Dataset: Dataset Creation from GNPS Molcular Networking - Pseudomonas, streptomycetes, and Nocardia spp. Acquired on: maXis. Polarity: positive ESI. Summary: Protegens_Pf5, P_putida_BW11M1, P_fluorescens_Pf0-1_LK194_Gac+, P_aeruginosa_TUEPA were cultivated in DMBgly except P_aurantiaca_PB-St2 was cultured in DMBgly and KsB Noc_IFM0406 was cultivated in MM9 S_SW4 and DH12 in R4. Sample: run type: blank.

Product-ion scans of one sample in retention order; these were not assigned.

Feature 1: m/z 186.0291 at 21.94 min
84.9599|100
97.9918|17
101.9493|15
75.0265|15
73.0467|13
143.9980|7
146.0307|7
128.0202|6
85.9620|5
142.1218|5
55.9343|5
102.9697|4
136.9562|4
83.0853|4
125.9866|4
71.0849|4
118.9425|4
163.9414|4
96.0885|3
62.0623|3
124.0760|3
117.0051|3
99.9704|3
170.9651|3
58.9597|3
88.9523|3
128.9863|3
67.0534|3
91.0575|3
117.9346|3
164.0401|3
119.9512|3
74.9539|3
103.9752|3
85.0331|3
162.0104|2

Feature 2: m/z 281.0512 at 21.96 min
84.9592|100
266.9998|88
265.0203|81
234.9597|66
281.0497|51
236.9593|49
279.0926|41
85.1010|36
267.0177|33
216.9514|32
103.9798|30
73.0476|29
71.0851|28
90.9758|27
271.0998|27
248.9911|27
99.9866|26
214.9204|25
160.9207|24
121.1053|23
129.0240|23
211.1375|23
242.9481|23
199.9442|22
210.8986|20
192.9604|19
218.9480|19
223.0818|19
232.9818|19
275.1158|19
81.0685|19
185.9874|19
195.9107|19
175.0287|18
190.0311|18
195.1207|18

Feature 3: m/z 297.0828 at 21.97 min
283.0309|100
281.0516|44
266.9995|33
265.0204|31
284.0312|21
225.0446|18
248.9889|16
73.0467|15
285.0284|12
295.2635|11
268.0001|10
266.0220|8
207.0325|8
282.0527|7
226.0436|4
268.9967|4
211.1011|4
286.0317|3
257.2491|3
250.9374|3
95.0866|3
214.9175|3
84.9612|3
222.9437|2
239.2019|2
85.1018|2
250.9897|2

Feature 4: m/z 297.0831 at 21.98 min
283.0306|100
281.0520|62
266.9996|38
265.0210|36
284.0320|30
285.0288|18
225.0434|17
248.9894|14
295.2645|14
73.0465|13
266.0209|12
282.0520|12
267.0179|9
267.9995|8
207.0325|8
232.9279|7
84.9597|7
250.9398|5
268.9961|4
214.9176|4
226.0425|4
192.9807|4
91.0567|4
229.1105|4
212.9196|3
295.2266|3
257.2485|3
117.9977|3
234.9621|3
227.0414|2
111.1156|2
208.0357|2
250.9890|2
177.0076|2
211.9834|2
249.9917|2

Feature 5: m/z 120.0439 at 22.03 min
92.0494|100
65.0388|70
120.0447|14
93.0529|12
78.9843|10
72.0806|9
66.0419|7
96.9950|5
60.0443|4
56.9651|3
99.9478|3
76.9273|3

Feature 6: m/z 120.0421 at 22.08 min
92.0494|100
65.0385|71
120.0448|17
72.0806|10
93.0521|7
66.0423|6
95.0487|3
78.9843|3
96.9939|3
60.0447|3
110.0591|3
56.9654|3
94.0653|2

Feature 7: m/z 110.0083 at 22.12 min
99.9481|100
55.9812|40
68.9819|39
86.9924|38
72.9367|28
56.9646|26
105.0037|22
82.0140|20
92.0489|18
100.9445|18
90.9478|18
87.0037|17
67.9350|16
69.9827|14
81.9365|14
88.9899|14
91.0553|13
95.9540|11
102.0205|10
65.0388|10
96.9871|9
70.0630|8
84.9588|8
97.9931|7
85.0038|7
55.9344|7
76.9996|6
107.0499|6
93.0014|6
68.0488|6
81.0695|6
59.9308|5
77.9990|5
78.9944|5
93.0570|5
69.9335|5

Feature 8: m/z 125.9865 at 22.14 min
84.9599|100
96.0811|17
124.0762|14
56.9646|6
79.0551|4
80.0485|4
102.9705|3
82.9800|3
69.0697|3
78.0341|2
97.9910|2
84.0096|2

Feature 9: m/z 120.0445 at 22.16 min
92.0494|100
65.0388|77
120.0453|18
72.0806|13
93.0528|8
78.9842|6
66.0340|4
96.9952|4
66.0412|4
100.0243|4
60.0455|3
97.9938|3
57.0569|2
84.9596|2
56.9648|2

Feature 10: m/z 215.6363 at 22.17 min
84.9598|100
149.0118|35
131.0028|24
84.0100|22
131.9310|19
97.9908|17
133.9683|14
177.0068|12
113.9859|11
112.9898|10
187.1220|10
90.9038|10
70.0666|9
92.9009|8
82.9809|8
110.9756|8
193.9517|8
114.9718|7
149.9412|7
132.0103|7
166.9266|6
100.9923|6
136.9284|6
118.9186|6
176.9379|6
144.9522|6
178.8970|5
94.0732|5
132.9063|5
169.0781|5
175.0264|5
102.9688|5
161.0716|5
119.9474|5
58.9594|5
83.0846|5

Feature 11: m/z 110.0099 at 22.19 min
99.9483|100
68.9826|63
72.9369|47
55.9812|41
90.9475|36
56.9649|24
94.0409|23
81.9378|23
86.9927|21
58.9618|15
82.0640|14
104.9535|14
87.0040|11
67.9346|10
96.9891|10
62.9298|9
66.0177|8
100.9416|8
65.0391|7
68.0166|7
94.0654|7
102.9457|7
66.0452|7
59.9303|7
86.0049|7
91.0534|7
96.9965|7
82.0143|6
88.0037|6

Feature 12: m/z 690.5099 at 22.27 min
549.4877|100
551.5026|55
550.4916|43
552.5060|23
239.2383|16
59.0492|13
115.0756|11
237.2212|9
89.0591|8
117.0909|8
313.2738|8
311.2596|8
87.0433|7
73.0283|7
69.0699|6
133.0875|5
99.0801|5
103.0759|5
282.2787|5
101.0597|5
67.0539|5
161.1188|4
97.1020|4
83.0856|4
553.5023|4
87.0808|4
71.0848|4
205.1454|4
101.0966|3
314.2769|3
219.1571|3
219.2124|3
81.0305|3
447.2917|3
365.0599|3
81.0699|3

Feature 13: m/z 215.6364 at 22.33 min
84.9596|100
84.0093|59
131.9298|53
131.0015|26
158.9300|25
102.0199|24
149.0120|24
133.9291|22
97.9909|22
132.0061|21
114.9727|18
74.9304|17
90.9038|17
100.9908|15
112.9916|14
86.9768|14
133.9673|12
56.9650|11
64.0155|10
119.0045|10
139.0896|10
158.1148|10
71.0851|10
98.9748|10
101.9846|10
128.9864|10
195.0903|9
150.0076|9
151.9417|9
132.9028|9
153.9339|9
70.9805|9
81.0708|9
109.1009|9
170.0822|9
213.0658|9

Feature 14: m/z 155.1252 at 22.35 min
153.1393|100
84.9598|71
74.9307|47
88.0758|31
99.9872|20
96.0804|20
84.0115|19
85.9444|15
102.9707|15
72.9867|14
87.0631|14
69.0700|12
111.0118|12
88.9902|12
56.9646|12
105.0725|12
58.9604|10
97.9917|10
67.0548|10
86.9931|9
112.9551|9
118.0357|9
55.0178|9
70.9849|9
71.0856|8
76.9269|8
82.9794|8
77.0415|8
89.9405|8
102.0930|8
116.0022|8
67.0033|8
86.9554|8
112.0056|8
116.9734|8
126.0396|8

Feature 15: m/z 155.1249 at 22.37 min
153.1383|100
84.9598|90
74.9304|66
97.9921|30
88.0759|26
88.9899|25
56.9649|24
58.9609|17
102.9706|15
72.9868|15
131.9966|13
76.9278|11
67.0537|11
105.0715|8
95.0139|8
67.9355|8
100.0769|8
124.0757|8
71.9307|8
122.0944|8
131.9513|8
135.0313|8
84.0110|8
109.1002|8
134.0317|8
98.0972|7
127.0860|7
90.9673|7
96.0815|7
137.1345|7
68.0576|7
115.0066|7
133.0143|7
82.0769|7
125.1091|7
134.0151|7

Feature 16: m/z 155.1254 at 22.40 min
153.1389|100
84.9602|98
74.9311|87
70.9800|35
88.9895|30
102.0223|29
56.9653|20
72.9370|20
115.9582|18
74.0602|16
102.0915|16
105.0714|15
90.9480|13
67.0558|11
70.0650|10
84.0112|10
135.0347|10
131.9492|10
117.9961|10
138.0789|10
70.9574|9
91.0518|9
117.9897|9
79.0552|9
146.0122|9
85.9682|9
88.0773|9
122.0195|9
126.0779|9
101.9916|8
103.9745|8
68.0164|8
125.0021|8
148.0062|8
141.9588|8
146.0308|8

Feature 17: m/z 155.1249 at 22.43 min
153.1387|100
84.9592|67
74.9307|38
88.0763|36
56.9641|18
88.9907|16
70.9795|14
102.0903|13
112.0062|12
72.9864|11
100.0261|11
96.9944|11
97.9914|10
99.9876|10
68.0155|9
76.9292|8
89.9406|7
130.0172|7
75.0553|7
83.0865|7
146.0334|7
149.0100|7
113.9609|6
84.0116|6
87.0628|6
100.9431|6
103.0239|6
69.0692|6
109.1013|6
68.9825|6
87.9441|6
133.0341|6
72.9364|5
84.0278|5
96.0464|5
82.0134|5

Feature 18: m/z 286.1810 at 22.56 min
286.1809|100
284.3322|17
84.9594|12
186.0558|12
69.0700|7
71.0856|7
151.0075|7
131.0009|6
188.0712|6
175.0629|6
201.0790|4
202.0884|4
90.9768|3
169.0187|3
124.0745|3
245.9997|3
244.9509|3
204.8888|2
228.0534|2
93.0697|2
229.0954|2
230.1151|2
240.1726|2
166.9778|2
81.0699|2
120.0457|2
188.9175|2
224.8949|2
149.0157|2
242.9099|2
215.0220|2
67.0547|2
227.0601|2
237.9590|2
284.2887|2
88.9517|2

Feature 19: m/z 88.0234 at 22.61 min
70.0650|100
81.9380|38
72.9376|35
55.9802|27
55.9340|18
57.9350|16
71.0690|14
56.9648|13
79.0195|9
71.0612|9
71.9419|9
77.9424|8
72.0457|8
79.9398|8
68.0497|8
60.0466|8
74.9754|7
58.9604|7
86.0613|6

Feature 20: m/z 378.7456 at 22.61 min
313.2046|100
331.2163|36
313.1082|31
295.1932|23
84.9591|22
314.1112|21
313.2242|18
373.1358|17
188.0211|16
81.0698|16
182.0050|15
210.9671|15
254.9345|14
136.9305|14
311.1912|14
184.0028|13
196.9853|13
335.2428|12
203.0764|12
172.9514|12
249.9434|12
311.8913|12
282.9919|11
340.2287|11
341.2310|11
206.1275|11
190.0353|10
285.0034|10
314.0780|10
344.9338|10
95.0503|10
174.9503|10
227.0564|10
131.0018|10
158.9342|10
198.9410|10

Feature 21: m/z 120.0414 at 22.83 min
92.0496|100
65.0385|82
72.0807|13
78.9846|10
120.0443|10
93.0536|6
97.9901|5
96.9950|4
66.0412|3
56.9649|3
66.0347|2
99.9477|2

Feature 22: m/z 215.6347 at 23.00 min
84.9600|100
97.9917|81
84.0094|54
131.0008|38
131.9295|31
56.9655|24
99.9867|22
133.9702|21
74.9319|16
136.9264|15
149.9411|15
100.0228|14
128.9514|14
135.9660|12
149.0130|12
133.9298|12
90.9024|11
98.9757|11
112.9915|11
197.0111|11
71.0850|11
213.0934|10
76.9274|10
139.1241|10
158.9304|9
82.0138|9
121.1010|9
200.9400|9
125.9863|9
195.9130|9
89.9409|8
150.9414|8
57.0692|8
119.9529|8
179.0814|8
198.0945|8

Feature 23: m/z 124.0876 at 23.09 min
84.9598|100
96.0809|13
110.9742|4
99.9475|4
79.0542|3
122.0968|3
96.0441|3
102.9702|3
80.0492|3
77.0393|2
81.0692|2
81.0575|2
94.0663|2

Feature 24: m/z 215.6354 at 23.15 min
84.9596|100
74.9320|44
97.9913|42
131.0027|38
149.0133|33
84.0094|28
176.9366|24
86.0963|22
131.9300|20
133.9297|20
132.9028|17
58.9602|16
125.0357|14
135.9257|14
88.9516|13
82.0128|13
189.0282|12
100.9903|12
102.9707|12
102.0197|11
113.9877|10
98.9755|10
90.9030|10
118.9956|10
112.9920|9
81.0687|9
193.9445|9
136.9305|9
188.9152|8
110.9755|8
114.9530|8
198.0921|8
140.9944|8
86.0599|8
98.0590|8
199.1232|8

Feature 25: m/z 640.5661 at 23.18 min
115.0868|100
365.3166|93
383.3272|55
366.3018|30
366.3192|28
70.0655|20
351.3004|19
347.3056|18
371.3261|17
384.3305|14
369.3115|13
87.0443|11
103.0757|11
401.3363|10
89.0604|9
59.0488|8
640.5699|8
367.3055|7
251.2373|7
117.0923|6
333.2902|6
379.3315|6
308.2957|5
116.0900|5
233.2272|5
133.0971|5
116.0699|4
85.0640|4
97.0658|4
319.3107|4
352.2837|4
389.2426|4
352.3037|4
372.3299|4
385.3409|4
73.0289|4

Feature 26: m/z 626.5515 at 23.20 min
351.3008|100
115.0863|58
369.3125|48
352.2857|30
352.3050|24
387.3226|22
333.2897|20
370.3156|15
70.0644|13
103.0761|11
371.3280|11
117.0903|10
237.2238|10
101.0593|10
59.0495|9
89.0588|9
69.0696|8
95.0860|8
73.0285|8
308.3004|6
161.1200|6
365.3166|6
313.2733|5
99.0804|5
116.0706|5
87.0429|5
141.0677|5
306.2794|5
626.5562|5
319.1449|5
334.2940|4
219.2125|4
353.2881|4
388.3229|4
109.1002|4
133.0969|4

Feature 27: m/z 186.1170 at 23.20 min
84.9600|100
101.9497|19
97.9919|11
128.0189|6
117.9777|5
99.9875|5
88.0632|5
71.0853|4
56.9657|4
81.0696|4
90.9469|4
83.0856|4
111.9816|4
116.0013|4
100.0247|3
119.9591|3
125.0794|3
70.0639|3
116.9712|3
126.9674|3
121.9710|3
119.9494|3
131.0012|3
97.0338|3
103.9723|3
69.0715|2
137.9549|2
86.0953|2
112.0232|2
113.9855|2
142.9939|2
86.9542|2
88.9517|2
98.9929|2
144.0859|2
157.9894|2

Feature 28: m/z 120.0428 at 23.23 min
65.0387|100
92.0496|95
72.0812|18
120.0446|15
78.9848|13
93.0526|10
66.0422|7
60.0448|4
99.9472|4
74.9319|4
97.9930|3
73.0833|3
110.0592|3
84.9588|2
56.9645|2
96.0786|2

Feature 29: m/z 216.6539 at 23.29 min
84.9598|100
102.0198|76
97.9917|55
84.0099|47
133.9294|38
81.0688|31
131.0013|25
86.9758|23
116.0027|21
149.0138|21
101.9504|20
135.9304|19
133.9684|19
117.0054|17
131.9290|16
76.9280|16
145.0006|16
98.9747|16
136.9210|15
103.0233|14
122.9958|14
95.0870|14
113.9878|13
109.1015|13
151.9411|12
56.9644|12
69.0685|12
110.9144|12
100.9907|12
215.1226|12
136.9748|12
131.9986|11
100.0243|11
168.0550|11
89.0599|10
158.0005|10

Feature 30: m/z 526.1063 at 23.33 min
349.0650|100
365.0586|50
366.0628|27
350.0674|26
117.0918|5
59.0492|5
89.0599|5
351.0612|4
81.0308|4
313.2694|3
433.2020|3
431.1876|3
348.0536|3
200.0443|3
442.8174|3
316.1358|3
320.0624|3
194.9126|3
449.1994|3
81.0710|3
273.1167|3
347.8566|3
97.1059|3
173.1179|3
225.1288|3
230.9983|3
303.0845|3
109.9473|2
167.0179|2
230.9306|2
73.0291|2
320.9639|2
305.1210|2
337.0269|2
287.0804|2
375.9995|2

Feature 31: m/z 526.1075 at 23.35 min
349.0641|100
365.0589|42
350.0699|19
85.0649|8
351.0616|5
366.0612|5
59.0492|5
348.0564|4
367.0518|4
313.2056|3
109.1007|3
329.1646|3
83.0859|3
201.0990|3
84.9599|3
321.0729|3
162.0558|3
331.2207|3
371.2266|2
90.0634|2
523.5973|2
315.1526|2
508.0942|2

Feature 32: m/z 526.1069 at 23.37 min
349.0642|100
365.0602|48
350.0678|21
366.0619|10
367.0537|5
351.0648|4
87.0438|4
73.0272|4
348.0525|4
313.2060|3
81.0703|3
449.1990|3
523.6043|3
143.1061|3
124.0754|3
371.2321|3
230.0259|2
95.0868|2
117.0909|2
59.0485|2
320.0601|2

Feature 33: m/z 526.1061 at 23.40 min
349.0644|100
365.0589|72
350.0682|23
366.0649|16
367.0568|7
449.1971|6
351.0628|5
89.0605|5
295.1949|4
352.0669|4
125.0969|4
85.1012|3
371.2307|3
313.2037|3
103.0761|3
232.0320|3
69.0700|3
71.0856|3
314.2069|3
341.2377|3
315.0750|2
321.2144|2
348.0606|2
372.0548|2
402.1693|2
523.6000|2
325.1180|2
246.1133|2
261.0994|2
349.2054|2
73.0257|2
77.0375|2
232.9272|2
264.1221|2
467.2143|2
468.2162|2

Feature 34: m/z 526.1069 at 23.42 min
349.0644|100
365.0594|32
366.0630|15
350.0687|14
449.2000|6
351.0617|6
313.2747|5
81.0695|4
348.0544|4
103.0778|3
320.0589|3
59.0493|3
401.1663|3
367.0552|3
339.2188|3
443.1618|3
89.0586|3
229.0210|3
267.1133|2
230.0255|2
321.0663|2
331.2114|2
389.2394|2

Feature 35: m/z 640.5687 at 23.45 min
115.0869|100
365.3170|94
383.3273|72
366.3189|26
366.3014|25
347.3062|23
371.3271|19
70.0651|19
401.3382|19
384.3310|17
351.3026|15
369.3104|15
640.5711|15
103.0758|14
117.0917|12
367.3063|10
89.0595|9
101.0598|8
87.0444|8
385.3407|8
402.3403|7
379.3329|7
233.2265|6
59.0494|6
116.0899|6
87.0804|5
133.0863|5
621.5574|5
352.2867|5
251.2394|5
387.3240|5
348.3119|5
333.2903|5
268.2646|5
352.3034|5
73.0282|5

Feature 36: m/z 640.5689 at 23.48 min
365.3170|100
115.0870|96
383.3275|66
366.3018|29
70.0652|24
366.3190|23
351.3018|19
347.3051|18
384.3322|18
371.3268|16
401.3374|14
369.3116|12
89.0598|12
59.0490|8
640.5702|7
103.0759|7
308.2934|6
117.0906|6
348.3102|6
87.0437|5
333.2893|5
73.0282|5
385.3356|5
233.2262|5
370.3192|5
367.3022|5
621.5566|4
116.0715|4
109.1011|4
352.3025|4
352.2863|4
116.0896|4
111.1168|4
133.0978|4
101.0596|4
159.0773|4

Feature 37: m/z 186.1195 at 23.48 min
84.9601|100
101.9505|18
97.9918|10
100.0248|6
117.9792|6
100.9369|6
101.9784|5
143.9969|5
102.9702|5
84.0300|5
116.9721|5
58.9604|4
124.1118|4
118.9411|4
126.9692|4
180.0180|4
119.9888|4
102.9533|3
97.9677|3
56.9661|3
136.9567|3
76.9282|3
113.9648|3
70.0642|3
119.9740|3
114.9553|3
118.0358|3
127.9713|3
73.0470|2
97.0838|2
137.0612|2
81.0352|2
116.0030|2
165.1403|2
99.9679|2
121.9669|2

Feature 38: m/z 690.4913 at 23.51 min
549.4884|100
551.5041|63
550.4930|49
365.0600|33
239.2371|31
552.5065|23
103.0758|16
89.0599|15
117.0912|15
313.2745|12
59.0489|10
237.2227|10
115.0760|9
73.0286|9
280.2643|7
133.0854|7
366.0620|7
109.1012|6
87.0440|6
69.0705|6
81.0315|6
282.2784|6
99.0811|5
311.2586|5
95.0856|5
85.1009|5
147.1014|5
219.2112|5
175.1327|4
97.1019|4
553.5071|4
447.2962|4
123.1157|4
219.1585|4
101.0598|3
240.2395|3

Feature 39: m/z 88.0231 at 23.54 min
72.9371|100
55.9810|35
56.9645|33
70.0640|31
86.0601|29
81.9372|17
55.9336|17
71.9409|15
61.0079|14
82.0154|11
79.9425|10
71.0702|10
60.9572|9
74.9299|9
71.9280|8
57.9335|7

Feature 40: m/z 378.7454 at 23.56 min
313.2062|100
295.1956|37
331.2174|34
341.2380|31
192.9586|27
339.2239|27
210.9685|23
313.1069|20
303.1242|19
332.2196|16
238.0327|15
136.9324|14
296.1993|13
371.2345|13
299.1866|13
279.2142|12
319.0954|12
377.1945|12
154.9432|12
203.0435|11
205.0235|11
359.1893|11
332.9275|10
282.2738|10
317.1193|10
321.2118|10
261.1407|10
114.0563|10
293.1808|10
81.0698|10
257.1833|10
338.2858|10
212.9978|9
163.1466|9
215.9748|9
374.2815|9
